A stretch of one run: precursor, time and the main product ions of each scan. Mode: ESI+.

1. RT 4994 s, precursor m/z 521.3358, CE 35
185.0329 = 33%
186.0442 = 10%
504.4446 = 100%
505.4334 = 41%

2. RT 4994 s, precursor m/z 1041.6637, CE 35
503.3746 = 36%
504.4414 = 5%
521.3746 = 100%
522.4616 = 16%
535.3962 = 7%
625.2443 = 6%

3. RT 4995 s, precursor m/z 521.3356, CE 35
185.0232 = 30%
503.3821 = 100%

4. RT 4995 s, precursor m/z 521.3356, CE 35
185.0194 = 44%
186.1347 = 5%
503.4251 = 100%
504.4324 = 62%

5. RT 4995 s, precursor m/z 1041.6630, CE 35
503.3953 = 44%
520.6694 = 11%
521.4875 = 100%
535.4338 = 7%
625.4946 = 6%

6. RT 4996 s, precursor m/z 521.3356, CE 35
184.9925 = 36%
186.0651 = 13%
187.0787 = 4%
504.4102 = 100%
505.4891 = 62%

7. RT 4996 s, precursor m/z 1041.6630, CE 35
503.4347 = 37%
504.4103 = 7%
521.4101 = 100%
522.4241 = 13%
535.4409 = 6%
625.3928 = 8%

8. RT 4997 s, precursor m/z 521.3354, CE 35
185.1219 = 32%
503.3535 = 100%

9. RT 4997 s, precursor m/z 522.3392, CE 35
185.0223 = 41%
186.1344 = 5%
503.4573 = 100%
504.3925 = 53%

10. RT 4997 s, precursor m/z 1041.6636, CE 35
503.4269 = 38%
521.3331 = 100%
535.4694 = 5%
625.4850 = 5%

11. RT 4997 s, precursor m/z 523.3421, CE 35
185.0394 = 34%
186.0174 = 9%
504.4311 = 100%
505.4533 = 39%

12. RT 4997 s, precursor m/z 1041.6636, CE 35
503.4095 = 40%
504.4967 = 7%
521.3763 = 100%
522.5001 = 19%
535.4904 = 6%
625.3228 = 8%

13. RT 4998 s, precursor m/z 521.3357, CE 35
185.0202 = 30%
503.4047 = 100%

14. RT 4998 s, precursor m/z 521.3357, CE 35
185.0047 = 40%
503.4620 = 100%
504.4164 = 63%

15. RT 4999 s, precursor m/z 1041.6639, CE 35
503.4729 = 33%
521.3676 = 100%
535.4985 = 6%
625.4578 = 7%

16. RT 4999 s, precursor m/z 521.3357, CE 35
185.0454 = 39%
186.1424 = 13%
504.3870 = 100%
505.4136 = 67%

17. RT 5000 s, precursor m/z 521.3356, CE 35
184.9915 = 27%
503.4289 = 100%

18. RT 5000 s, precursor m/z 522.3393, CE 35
185.0404 = 37%
503.4609 = 100%
504.4313 = 36%

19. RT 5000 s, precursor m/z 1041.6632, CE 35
503.4699 = 48%
520.8286 = 14%
521.4375 = 100%
535.4953 = 8%
625.2985 = 8%

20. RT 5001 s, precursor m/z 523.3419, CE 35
185.0955 = 33%
186.1087 = 10%
187.1100 = 5%
504.4219 = 100%
505.4448 = 62%

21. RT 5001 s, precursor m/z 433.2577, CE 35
146.9628 = 7%
215.1954 = 22%
233.2328 = 28%
251.1058 = 100%
269.0173 = 33%
415.2086 = 17%

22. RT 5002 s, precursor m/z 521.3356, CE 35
185.1201 = 26%
503.3609 = 100%

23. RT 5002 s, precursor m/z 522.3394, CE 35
185.0148 = 36%
503.4630 = 100%
504.4669 = 39%

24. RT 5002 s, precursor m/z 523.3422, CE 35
185.0062 = 27%
186.0820 = 10%
504.4066 = 100%
505.4897 = 38%

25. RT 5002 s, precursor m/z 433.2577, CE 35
147.0592 = 8%
215.1476 = 25%
233.1542 = 26%
251.1541 = 100%
269.0953 = 30%
415.1374 = 19%

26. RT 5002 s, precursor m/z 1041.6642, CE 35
503.4180 = 39%
520.8947 = 19%
521.5401 = 100%
535.4631 = 7%
625.3176 = 6%

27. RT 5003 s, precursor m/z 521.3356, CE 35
185.0418 = 27%
503.3660 = 100%

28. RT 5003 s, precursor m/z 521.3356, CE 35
184.9739 = 44%
503.4548 = 100%
504.4970 = 60%

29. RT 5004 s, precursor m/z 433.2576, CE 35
146.9658 = 8%
215.2341 = 23%
233.2069 = 29%
251.1541 = 100%
269.0619 = 31%
415.1658 = 19%

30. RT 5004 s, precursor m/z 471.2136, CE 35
217.9009 = 5%
307.2460 = 100%
429.9621 = 14%
453.4004 = 8%

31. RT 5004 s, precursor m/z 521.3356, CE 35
185.0398 = 38%
186.1393 = 10%
504.3978 = 100%
505.4207 = 54%

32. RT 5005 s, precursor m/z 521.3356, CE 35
185.0760 = 30%
503.4263 = 100%

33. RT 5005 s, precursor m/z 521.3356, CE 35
185.0285 = 43%
503.4341 = 100%
504.5009 = 44%

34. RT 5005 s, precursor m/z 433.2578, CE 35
147.0548 = 8%
215.1439 = 23%
233.1641 = 27%
251.1929 = 100%
269.0244 = 29%
415.2221 = 19%

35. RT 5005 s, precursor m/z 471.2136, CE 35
217.9945 = 10%
307.2356 = 100%
429.9292 = 8%
453.4764 = 6%

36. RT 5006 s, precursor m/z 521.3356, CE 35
185.0552 = 30%
186.0733 = 9%
504.4050 = 100%
505.4803 = 36%

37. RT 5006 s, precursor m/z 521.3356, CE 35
185.0826 = 30%
503.4698 = 100%

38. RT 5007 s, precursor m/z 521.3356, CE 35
185.0336 = 45%
503.4287 = 100%
504.4197 = 60%

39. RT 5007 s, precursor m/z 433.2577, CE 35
147.0761 = 7%
215.1989 = 28%
233.2230 = 29%
251.2206 = 100%
269.0846 = 33%
415.1320 = 21%

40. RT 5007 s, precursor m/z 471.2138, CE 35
217.9526 = 6%
307.2936 = 100%
430.2484 = 13%
446.8380 = 5%
452.4679 = 7%
453.4003 = 7%

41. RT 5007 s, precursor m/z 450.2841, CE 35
251.1761 = 5%
269.1172 = 5%
431.3962 = 10%
432.9309 = 100%

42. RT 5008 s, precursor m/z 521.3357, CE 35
185.0783 = 32%
503.4007 = 100%

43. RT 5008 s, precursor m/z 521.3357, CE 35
185.0030 = 44%
186.1199 = 5%
503.4371 = 100%
504.4297 = 71%

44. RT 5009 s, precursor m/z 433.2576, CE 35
147.0482 = 8%
215.1637 = 26%
233.1991 = 27%
251.1258 = 100%
268.9960 = 31%
415.1783 = 18%

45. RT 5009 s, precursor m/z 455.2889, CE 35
291.1890 = 95%
313.3221 = 61%
393.2450 = 6%
437.2444 = 100%

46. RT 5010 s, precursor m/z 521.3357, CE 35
185.0320 = 29%
502.8565 = 10%
503.4603 = 100%

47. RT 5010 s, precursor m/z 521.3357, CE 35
185.0262 = 40%
503.4636 = 100%
504.4472 = 42%

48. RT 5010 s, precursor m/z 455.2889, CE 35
291.2095 = 72%
313.3328 = 62%
393.2482 = 5%
437.1938 = 100%

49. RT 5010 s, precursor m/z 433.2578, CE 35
147.0856 = 8%
215.1447 = 25%
233.1520 = 26%
251.1167 = 100%
269.0544 = 35%
415.2562 = 18%

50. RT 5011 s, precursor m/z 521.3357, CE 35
185.0911 = 27%
503.4979 = 100%

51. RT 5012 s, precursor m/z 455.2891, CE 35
291.2349 = 51%
313.3533 = 68%
393.0995 = 5%
437.1960 = 100%

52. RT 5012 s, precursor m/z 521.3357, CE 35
185.0454 = 42%
503.4586 = 100%
504.4756 = 55%

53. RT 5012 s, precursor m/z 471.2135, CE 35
217.9163 = 7%
307.1962 = 100%
430.0982 = 16%
453.2863 = 7%

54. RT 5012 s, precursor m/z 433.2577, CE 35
146.9752 = 7%
215.1299 = 23%
233.2169 = 28%
251.1522 = 100%
269.0362 = 34%
415.1078 = 20%

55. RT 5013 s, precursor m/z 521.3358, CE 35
185.0242 = 31%
503.3735 = 100%

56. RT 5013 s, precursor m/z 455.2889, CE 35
291.2245 = 41%
313.2873 = 70%
437.2349 = 100%

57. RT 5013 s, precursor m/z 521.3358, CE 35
185.0171 = 43%
503.4360 = 100%
504.3857 = 62%

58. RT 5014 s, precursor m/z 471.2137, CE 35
217.8780 = 6%
307.1564 = 100%
430.1204 = 6%
452.4980 = 4%

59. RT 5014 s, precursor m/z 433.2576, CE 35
146.9621 = 5%
215.1964 = 23%
233.1684 = 26%
251.1277 = 100%
269.0378 = 32%
415.0828 = 20%

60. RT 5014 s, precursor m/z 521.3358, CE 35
185.0058 = 31%
503.3984 = 100%

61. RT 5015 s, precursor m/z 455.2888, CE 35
291.3284 = 27%
313.3499 = 65%
393.2728 = 4%
437.1713 = 100%

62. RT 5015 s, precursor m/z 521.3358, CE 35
185.0077 = 43%
186.0680 = 5%
503.4328 = 100%
504.4067 = 68%

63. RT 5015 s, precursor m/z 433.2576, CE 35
147.0703 = 7%
215.1560 = 23%
233.1413 = 26%
251.1319 = 100%
269.2035 = 28%
415.1499 = 19%

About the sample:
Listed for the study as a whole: Petroselinum crispum, blank sample
Instrument: LTQ-FT (Thermo Fisher Scientific)
Run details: tissue: shoot; cultivar: Paramount; organism: Petroselinum crispum
Study: LC-MS analysis of parsley
Repository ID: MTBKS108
